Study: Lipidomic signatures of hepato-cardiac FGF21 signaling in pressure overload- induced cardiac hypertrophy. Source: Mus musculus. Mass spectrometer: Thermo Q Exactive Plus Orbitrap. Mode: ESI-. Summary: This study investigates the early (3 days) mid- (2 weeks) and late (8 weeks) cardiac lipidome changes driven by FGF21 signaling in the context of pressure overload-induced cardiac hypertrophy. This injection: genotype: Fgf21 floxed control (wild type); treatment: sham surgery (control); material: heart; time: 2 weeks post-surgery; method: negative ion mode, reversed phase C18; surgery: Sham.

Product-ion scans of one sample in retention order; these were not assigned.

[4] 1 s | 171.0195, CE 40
strong (>30%): 171.0190
weak (<5%): 69.8914 82.9920 92.9942 97.0671 102.9986 104.9943 115.9194 123.9120 127.0284 127.0753 130.9930 142.9914

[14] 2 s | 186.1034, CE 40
strong (>30%): 186.1028
medium (5-30%): 68.9489 99.9244 170.0714
weak (<5%): 115.9193 142.8963 145.0757

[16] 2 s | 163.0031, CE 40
strong (>30%): 91.0176 92.9943 116.9194 116.9269 118.9914 142.9916 163.0027
medium (5-30%): 115.9198 119.0126 131.8258

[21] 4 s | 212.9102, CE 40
strong (>30%): 118.9229
medium (5-30%): 112.9841 212.9102
weak (<5%): 68.9940 192.9897

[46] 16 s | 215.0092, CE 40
strong (>30%): 215.0096
medium (5-30%): 144.0080
weak (<5%): 171.0190 172.0029

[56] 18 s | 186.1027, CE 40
strong (>30%): 186.1028
medium (5-30%): 99.9243 115.9193 158.8922 170.0712
weak (<5%): 145.0759

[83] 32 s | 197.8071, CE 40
strong (>30%): 160.8411 162.8381 197.8073

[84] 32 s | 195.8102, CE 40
strong (>30%): 160.8411 195.8103
weak (<5%): 158.8457

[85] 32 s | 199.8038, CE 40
strong (>30%): 162.8382 164.8351 199.8044

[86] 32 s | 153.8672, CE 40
strong (>30%): 153.8676
weak (<5%): 118.8983

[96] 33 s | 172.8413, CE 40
strong (>30%): 154.9463
medium (5-30%): 129.0542 132.9893 152.9958
weak (<5%): 59.0121 71.0124 76.9685 83.0487 93.0329 99.0070 104.9526 104.9943 111.0438 111.0800

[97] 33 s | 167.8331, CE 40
strong (>30%): 51.0127 70.1806

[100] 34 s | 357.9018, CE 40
strong (>30%): 53.2453 54.2775 57.1562 69.4572 79.3771 84.5710 91.4315 135.9397 212.7271 259.1562 339.9878

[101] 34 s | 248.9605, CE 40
strong (>30%): 112.9843
weak (<5%): 175.0196 203.0155 221.0265

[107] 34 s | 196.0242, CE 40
strong (>30%): 181.0008 196.0246
medium (5-30%): 125.0231 135.0076 153.0181
weak (<5%): 79.0173 107.0124 109.0280

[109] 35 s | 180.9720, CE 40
strong (>30%): 112.9843
medium (5-30%): 68.9942 79.0172 86.9848 107.0122 120.9756 125.0230 135.0075 136.9823 138.9864 153.0181
weak (<5%): 80.9634 92.9925 93.0331 96.9585 108.9896 113.0593 137.0234 138.0190 139.0754 140.9970 153.0295 160.9850 161.0031 166.0262

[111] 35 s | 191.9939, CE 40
strong (>30%): 124.0061
medium (5-30%): 79.9557 90.9320
weak (<5%): 163.9866

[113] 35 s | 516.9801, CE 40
strong (>30%): 115.9193 158.9745
weak (<5%): 51.9162 116.9271 141.0178 176.0978 417.4926 455.8272

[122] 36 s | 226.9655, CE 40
strong (>30%): 102.9873 130.9824 158.9776
weak (<5%): 86.9922 114.9873 115.9194 139.1118

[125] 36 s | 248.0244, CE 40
strong (>30%): 175.0197 203.0148 221.0258
medium (5-30%): 157.0089
weak (<5%): 115.0195 131.0125 193.0304 228.9913

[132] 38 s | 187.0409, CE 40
strong (>30%): 115.0195 187.0410
medium (5-30%): 99.9245 117.0395 125.0958 131.0122 142.8968 142.9235 143.8979 143.9316 158.8920 159.0862 159.8929
weak (<5%): 57.0329 59.0120 69.8923 71.0121 97.0643 115.9192 116.9942 140.9286 141.9271 142.9350 143.1056 145.0340 159.0071 159.0267 166.9919

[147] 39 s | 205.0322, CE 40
strong (>30%): 142.9236 162.8924
medium (5-30%): 116.9273 116.9942 131.0123 159.0074 160.8915 160.9348 164.9962
weak (<5%): 67.9618 69.8927 92.9944 99.0038 101.9226 131.0009 144.9901 146.8977 158.9961 159.0272 161.8932 175.8799 185.0038

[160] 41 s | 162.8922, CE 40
strong (>30%): 162.8925
medium (5-30%): 116.9197 118.9909
weak (<5%): 68.0383 70.0723 84.9136 91.0173 92.9943 104.9848 106.9889 116.9270 118.9247 119.0489 132.9797 134.9843 142.9234 142.9920 145.8897

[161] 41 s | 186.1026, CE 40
strong (>30%): 99.9243 186.1028
medium (5-30%): 115.9192 142.8972 145.0759 158.8918 170.0716
weak (<5%): 100.9241 101.9228 127.8888 136.1736

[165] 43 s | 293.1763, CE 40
strong (>30%): 220.1468 221.1545 236.1056
medium (5-30%): 71.0123 127.0752 177.0912 192.1149 205.1229 207.1386 235.1343 293.1759
weak (<5%): 151.0753 218.0948

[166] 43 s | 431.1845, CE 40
strong (>30%): 205.1594 355.1686 385.1800 431.1847
medium (5-30%): 148.9998 166.8673 254.1494 367.0590 395.2370 403.4931

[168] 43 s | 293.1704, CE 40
strong (>30%): 220.1467 221.1545 236.1056
medium (5-30%): 71.0123 177.0912 192.1148 205.1228 207.1384
weak (<5%): 127.0751 151.0752 218.0944 235.1341

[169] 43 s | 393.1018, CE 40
strong (>30%): 99.9243 393.1026
medium (5-30%): 115.9193 116.9272 171.9460
weak (<5%): 127.9555 131.9143 320.0725

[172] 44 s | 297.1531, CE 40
strong (>30%): 183.0113 297.1528
weak (<5%): 62.9623 68.9941 69.0979 79.9555 104.0037 112.9841 184.0188 197.0268 215.8146 216.0099 216.9902 228.9898 236.9999

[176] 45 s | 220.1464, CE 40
strong (>30%): 220.1467
medium (5-30%): 148.0518 205.1229 215.8458
weak (<5%): 98.9476 99.9246 111.0434 147.0436 177.1272 177.9025 216.8457

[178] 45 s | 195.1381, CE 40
strong (>30%): 195.1384
medium (5-30%): 92.9274 130.9915 167.1432
weak (<5%): 61.9868 91.9195 91.9296 99.9241 109.0643 111.0799 118.9231 125.0952 128.9938 151.1117 154.9923 175.0002 176.8951 177.9016 179.1067 190.1863

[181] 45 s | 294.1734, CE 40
strong (>30%): 221.1510 222.1579 237.1090
medium (5-30%): 71.0123 193.1183 206.1261 208.1421 220.1468 236.1054 236.1373
weak (<5%): 127.0750 177.0911 178.0943 192.1147 205.1231 207.1376 219.0981

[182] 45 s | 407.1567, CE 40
strong (>30%): 304.0798 361.1521
medium (5-30%): 68.9941 190.0998 220.1469 250.0698 276.0860 307.1410 321.1215

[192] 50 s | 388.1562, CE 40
strong (>30%): 164.0343 388.1565
medium (5-30%): 69.0250 228.0664
weak (<5%): 88.8759 134.0361 151.0269 183.0176

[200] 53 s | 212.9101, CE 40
strong (>30%): 118.9228
medium (5-30%): 192.9898 212.9102
weak (<5%): 68.9942 112.9839 116.9950 144.9898 164.9954 172.9849

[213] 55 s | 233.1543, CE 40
strong (>30%): 233.1547
medium (5-30%): 212.9977
weak (<5%): 116.9942 164.9956 166.9917 172.9846 192.9908 218.1222

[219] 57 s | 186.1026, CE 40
strong (>30%): 186.1029
medium (5-30%): 99.9243 115.9193 127.8880 170.0714
weak (<5%): 56.9807 92.9939 97.9303 101.9223 116.9942 142.8971 145.0762 158.8918

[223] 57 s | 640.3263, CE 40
strong (>30%): 78.9574 283.2395 327.2337 580.3058
medium (5-30%): 51.9172 71.0160 148.1837 218.9092 270.0754 275.2101

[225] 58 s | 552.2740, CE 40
strong (>30%): 78.9575 283.2430 327.2334
medium (5-30%): 59.0123 140.0105 168.0425 224.0691 229.1948 242.0447 242.0797
weak (<5%): 68.9529

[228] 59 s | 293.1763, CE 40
strong (>30%): 220.1468 221.1543 236.1058
medium (5-30%): 71.0122 96.9586 177.0915 192.1145 205.1225 207.1382 218.0946 233.0049 235.1349 252.9911 293.1780
weak (<5%): 108.9895 126.1658 151.0750 178.9922 197.0422 232.9843

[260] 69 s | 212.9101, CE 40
strong (>30%): 118.9229
medium (5-30%): 68.9941 192.9908 212.9108
weak (<5%): 99.9244 112.9839 116.9940 144.9895 164.9954 173.0010

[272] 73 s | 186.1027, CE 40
strong (>30%): 186.1028
medium (5-30%): 99.9243 115.9190 170.0718
weak (<5%): 116.9942 127.8882 136.9147 142.8971 145.0760 158.8925 166.9910

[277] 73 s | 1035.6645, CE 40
strong (>30%): 255.2332 480.3095
medium (5-30%): 78.9575 224.0685 540.3337
weak (<5%): 152.9947 168.0421 242.0812

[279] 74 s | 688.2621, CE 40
strong (>30%): 90.9320
medium (5-30%): 78.9575 89.9244 105.9196 146.9222 192.9282 582.2371 675.7225
weak (<5%): 65.8988 129.9207 225.9304 528.3083

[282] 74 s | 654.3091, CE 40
strong (>30%): 115.9193 158.9747
medium (5-30%): 130.9825
weak (<5%): 99.9243 102.9872 116.9272

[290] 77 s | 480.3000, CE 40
strong (>30%): 255.2331
medium (5-30%): 78.9575 224.0692
weak (<5%): 152.9947 168.0421

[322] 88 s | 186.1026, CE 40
strong (>30%): 186.1028
medium (5-30%): 99.9245 115.9194 145.0759 170.0713
weak (<5%): 86.9230 116.9945 127.8877 142.8968 158.8917

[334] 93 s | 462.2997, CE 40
strong (>30%): 78.9575 462.2987
medium (5-30%): 140.0105 196.0373 265.2536
weak (<5%): 122.0000 152.9946 166.0268 177.1859 254.8908 401.2458

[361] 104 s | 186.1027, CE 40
strong (>30%): 186.1028
medium (5-30%): 99.9242 115.9191 145.0762 170.0714
weak (<5%): 68.9546 92.9940 116.9944 127.8879 142.8969 158.8918

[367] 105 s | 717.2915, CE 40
strong (>30%): 78.9575 90.9221 90.9318 91.9299 107.9250 149.9356 193.9262 611.2653
medium (5-30%): 71.0576 72.0746 93.9457 109.9408 115.9194 285.8226 567.2710

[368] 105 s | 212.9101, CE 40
strong (>30%): 118.9229
medium (5-30%): 68.9942 112.9840 116.9943 144.9895 192.9903 212.9105
weak (<5%): 128.9947 152.9941 164.9953 172.9850 173.0011 193.0073
